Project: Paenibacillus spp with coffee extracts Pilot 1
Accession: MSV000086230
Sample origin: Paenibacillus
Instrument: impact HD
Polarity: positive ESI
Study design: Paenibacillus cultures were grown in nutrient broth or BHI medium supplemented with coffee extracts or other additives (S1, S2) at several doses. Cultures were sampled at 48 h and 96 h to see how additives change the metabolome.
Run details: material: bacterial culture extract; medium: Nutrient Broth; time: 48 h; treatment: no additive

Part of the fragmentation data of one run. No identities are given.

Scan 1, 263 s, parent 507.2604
| m/z | rel. int. |
|---|---|
| 110.043 | 7 |
| 116.043 | 16 |
| 120.054 | 9 |
| 129.076 | 11 |
| 136.050 | 8 |
| 175.068 | 8 |
| 227.086 | 7 |
| 376.252 | 100 |
| 377.254 | 22 |
| 394.264 | 12 |

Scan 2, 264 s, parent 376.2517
| m/z | rel. int. |
|---|---|
| 208.127 | 8 |
| 209.110 | 26 |
| 218.112 | 12 |
| 275.162 | 17 |
| 292.190 | 35 |
| 293.175 | 20 |
| 294.179 | 4 |
| 302.175 | 40 |
| 303.178 | 9 |
| 376.251 | 100 |

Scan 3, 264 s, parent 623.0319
| m/z | rel. int. |
|---|---|
| 393.963 | 11 |
| 413.969 | 7 |
| 415.966 | 7 |
| 455.983 | 9 |
| 475.990 | 11 |
| 477.985 | 17 |
| 540.003 | 47 |
| 558.014 | 16 |
| 621.418 | 100 |
| 623.030 | 37 |

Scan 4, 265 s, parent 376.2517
| m/z | rel. int. |
|---|---|
| 125.045 | 4 |
| 208.127 | 6 |
| 209.111 | 26 |
| 218.112 | 12 |
| 275.162 | 18 |
| 292.190 | 34 |
| 293.175 | 18 |
| 302.175 | 39 |
| 303.178 | 9 |
| 376.251 | 100 |

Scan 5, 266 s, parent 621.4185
| m/z | rel. int. |
|---|---|
| 331.944 | 8 |
| 393.963 | 17 |
| 413.969 | 10 |
| 415.966 | 10 |
| 455.984 | 14 |
| 475.990 | 17 |
| 477.985 | 28 |
| 540.005 | 70 |
| 558.014 | 23 |
| 621.418 | 100 |

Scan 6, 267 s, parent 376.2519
| m/z | rel. int. |
|---|---|
| 125.045 | 7 |
| 208.126 | 7 |
| 209.110 | 30 |
| 218.112 | 13 |
| 275.163 | 19 |
| 292.190 | 37 |
| 293.175 | 19 |
| 302.175 | 42 |
| 303.177 | 9 |
| 376.252 | 100 |

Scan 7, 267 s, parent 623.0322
| m/z | rel. int. |
|---|---|
| 393.964 | 25 |
| 413.971 | 17 |
| 415.966 | 14 |
| 455.982 | 21 |
| 475.989 | 24 |
| 477.984 | 39 |
| 540.004 | 100 |
| 558.015 | 32 |
| 621.418 | 86 |
| 623.032 | 77 |

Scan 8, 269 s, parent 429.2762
| m/z | rel. int. |
|---|---|
| 70.031 | 19 |
| 84.050 | 18 |
| 86.064 | 18 |
| 110.044 | 50 |
| 120.053 | 13 |
| 129.076 | 22 |
| 135.058 | 12 |
| 231.107 | 14 |
| 387.229 | 14 |
| 429.276 | 100 |

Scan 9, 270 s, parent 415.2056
| m/z | rel. int. |
|---|---|
| 91.024 | 5 |
| 104.032 | 2 |
| 107.057 | 11 |
| 110.044 | 2 |
| 117.043 | 2 |
| 119.059 | 100 |
| 120.062 | 11 |
| 129.076 | 2 |
| 135.056 | 15 |

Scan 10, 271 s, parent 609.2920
| m/z | rel. int. |
|---|---|
| 107.058 | 5 |
| 119.059 | 60 |
| 120.060 | 7 |
| 135.055 | 27 |
| 136.055 | 5 |
| 138.042 | 7 |
| 195.069 | 100 |
| 196.070 | 14 |
| 437.190 | 4 |
| 607.406 | 5 |

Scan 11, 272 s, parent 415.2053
| m/z | rel. int. |
|---|---|
| 91.024 | 5 |
| 107.057 | 14 |
| 117.043 | 3 |
| 119.059 | 100 |
| 120.062 | 11 |
| 129.076 | 3 |
| 133.039 | 3 |
| 135.056 | 17 |
| 155.059 | 4 |
| 297.160 | 3 |

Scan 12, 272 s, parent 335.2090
| m/z | rel. int. |
|---|---|
| 70.031 | 23 |
| 84.049 | 15 |
| 110.043 | 100 |
| 111.046 | 12 |
| 120.052 | 19 |
| 129.077 | 19 |
| 136.054 | 10 |
| 226.136 | 13 |
| 297.158 | 11 |
| 335.209 | 77 |

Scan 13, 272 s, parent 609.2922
| m/z | rel. int. |
|---|---|
| 107.058 | 7 |
| 119.059 | 64 |
| 135.055 | 26 |
| 136.056 | 8 |
| 138.041 | 8 |
| 195.069 | 100 |
| 196.071 | 11 |
| 369.188 | 11 |
| 437.188 | 10 |
| 607.401 | 15 |

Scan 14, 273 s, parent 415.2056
| m/z | rel. int. |
|---|---|
| 91.024 | 7 |
| 107.057 | 11 |
| 110.043 | 6 |
| 117.043 | 3 |
| 119.059 | 100 |
| 120.060 | 10 |
| 133.039 | 3 |
| 135.056 | 13 |
| 155.059 | 5 |
| 315.174 | 5 |

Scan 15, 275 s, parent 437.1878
| m/z | rel. int. |
|---|---|
| 70.031 | 8 |
| 110.043 | 21 |
| 120.055 | 10 |
| 127.061 | 11 |
| 129.077 | 9 |
| 183.130 | 8 |
| 195.065 | 11 |
| 303.109 | 9 |
| 409.146 | 11 |
| 437.188 | 100 |

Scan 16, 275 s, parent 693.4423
| m/z | rel. int. |
|---|---|
| 86.063 | 1 |
| 120.054 | 1 |
| 195.071 | 1 |
| 437.190 | 4 |
| 438.188 | 1 |
| 621.418 | 19 |
| 622.424 | 5 |
| 623.427 | 1 |
| 691.465 | 2 |
| 693.441 | 100 |

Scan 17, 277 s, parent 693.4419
| m/z | rel. int. |
|---|---|
| 70.030 | 2 |
| 101.041 | 1 |
| 120.054 | 2 |
| 156.055 | 1 |
| 159.068 | 1 |
| 428.216 | 2 |
| 621.419 | 18 |
| 622.424 | 6 |
| 691.444 | 2 |
| 693.441 | 100 |

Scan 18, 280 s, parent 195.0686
| m/z | rel. int. |
|---|---|
| 107.032 | 54 |
| 108.039 | 14 |
| 110.043 | 25 |
| 123.016 | 17 |
| 135.068 | 12 |
| 136.075 | 9 |
| 138.041 | 100 |
| 151.100 | 30 |
| 193.150 | 12 |
| 195.068 | 26 |

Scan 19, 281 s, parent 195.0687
| m/z | rel. int. |
|---|---|
| 83.029 | 8 |
| 107.032 | 30 |
| 108.038 | 7 |
| 110.043 | 30 |
| 123.016 | 14 |
| 135.066 | 6 |
| 138.042 | 100 |
| 150.092 | 7 |
| 151.099 | 16 |
| 195.068 | 25 |

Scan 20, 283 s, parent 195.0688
| m/z | rel. int. |
|---|---|
| 83.029 | 7 |
| 107.032 | 31 |
| 108.040 | 12 |
| 110.043 | 28 |
| 123.016 | 15 |
| 135.068 | 7 |
| 138.042 | 100 |
| 150.092 | 8 |
| 151.100 | 21 |
| 195.068 | 23 |

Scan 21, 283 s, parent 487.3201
| m/z | rel. int. |
|---|---|
| 110.044 | 3 |
| 127.058 | 2 |
| 129.078 | 4 |
| 175.099 | 2 |
| 189.077 | 2 |
| 195.071 | 2 |
| 331.168 | 3 |
| 445.273 | 12 |
| 446.278 | 2 |
| 487.319 | 100 |

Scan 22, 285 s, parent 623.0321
| m/z | rel. int. |
|---|---|
| 331.943 | 12 |
| 393.964 | 21 |
| 413.971 | 15 |
| 415.966 | 12 |
| 455.982 | 19 |
| 475.989 | 21 |
| 477.985 | 35 |
| 540.004 | 100 |
| 558.015 | 33 |
| 623.032 | 76 |

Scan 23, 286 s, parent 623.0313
| m/z | rel. int. |
|---|---|
| 331.944 | 15 |
| 393.963 | 24 |
| 413.970 | 14 |
| 415.966 | 16 |
| 455.982 | 22 |
| 475.990 | 24 |
| 477.985 | 37 |
| 540.003 | 100 |
| 558.015 | 32 |
| 623.031 | 76 |

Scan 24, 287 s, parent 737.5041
| m/z | rel. int. |
|---|---|
| 737.504 | 100 |

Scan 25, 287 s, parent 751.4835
| m/z | rel. int. |
|---|---|
| 147.094 | 1 |
| 217.120 | 1 |
| 226.101 | 1 |
| 326.163 | 1 |
| 679.459 | 14 |
| 680.463 | 4 |
| 681.467 | 2 |
| 749.402 | 2 |
| 749.909 | 2 |
| 751.485 | 100 |

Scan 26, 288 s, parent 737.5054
| m/z | rel. int. |
|---|---|
| 737.504 | 100 |

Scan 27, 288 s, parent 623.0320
| m/z | rel. int. |
|---|---|
| 331.944 | 12 |
| 393.963 | 25 |
| 413.971 | 14 |
| 415.966 | 16 |
| 455.982 | 23 |
| 475.989 | 24 |
| 477.986 | 36 |
| 540.004 | 100 |
| 558.014 | 33 |
| 623.031 | 77 |

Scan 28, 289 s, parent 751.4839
| m/z | rel. int. |
|---|---|
| 222.944 | 1 |
| 489.231 | 1 |
| 679.463 | 10 |
| 680.477 | 5 |
| 748.394 | 2 |
| 748.890 | 2 |
| 749.406 | 3 |
| 749.470 | 3 |
| 751.484 | 100 |

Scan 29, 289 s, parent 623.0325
| m/z | rel. int. |
|---|---|
| 331.944 | 14 |
| 393.964 | 23 |
| 413.971 | 16 |
| 415.966 | 12 |
| 455.982 | 21 |
| 475.989 | 23 |
| 477.985 | 38 |
| 540.004 | 100 |
| 558.015 | 34 |
| 623.031 | 71 |

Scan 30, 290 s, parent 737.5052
| m/z | rel. int. |
|---|---|
| 735.452 | 2 |
| 737.504 | 100 |
